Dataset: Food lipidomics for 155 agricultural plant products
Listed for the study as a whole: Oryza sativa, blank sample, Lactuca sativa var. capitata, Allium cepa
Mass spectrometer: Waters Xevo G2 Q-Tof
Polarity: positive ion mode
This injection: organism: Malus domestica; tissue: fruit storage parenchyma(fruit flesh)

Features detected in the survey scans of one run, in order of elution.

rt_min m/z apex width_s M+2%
3.24 199.165 2.1e2 2 -
3.24 597.422 2.0e2 1 -
3.24 814.573 2.4e2 2 -
3.24 128.107 2.3e2 2 -
3.25 566.372 4.4e2 2 -
3.25 169.140 3.3e2 2 -
3.25 581.461 2.8e2 1 -
3.25 429.366 2.4e2 1 -
3.25 714.523 2.1e2 3 -
3.25 601.386 2.4e2 3 -
3.25 155.122 2.3e2 3 -
3.25 774.553 2.2e2 3 -
3.26 209.082 3.6e2 2 -
3.26 430.378 2.3e2 2 -
3.26 129.105 3.5e2 2 -
3.26 150.028 2.4e2 3 -
3.27 450.356 5.7e2 5 -
3.27 129.065 2.9e2 3 -
3.28 384.359 3.8e2 2 -
3.28 371.309 3.5e2 2 -
3.28 199.169 2.9e2 3 -
3.28 622.501 2.1e2 3 -
3.28 580.462 7.6e2 3 -
3.28 384.372 2.6e2 2 -
3.29 774.564 4.7e2 11 -
3.29 128.110 3.3e2 4 -
3.29 183.146 2.3e2 4 -
3.29 217.111 2.2e2 3 -
3.29 400.411 2.8e2 3 -
3.30 791.568 3.8e2 4 -
3.30 199.175 2.9e2 2 -
3.30 170.129 6.6e2 5 -
3.30 413.276 2.9e2 5 -
3.30 156.115 2.2e2 6 -
3.31 371.314 5.7e2 2 -
3.31 209.078 3.8e2 3 -
3.31 139.124 3.4e2 3 -
3.32 279.162 7.6e2 6 -
3.32 170.134 6.9e2 3 -
3.32 168.042 3.3e2 1 -
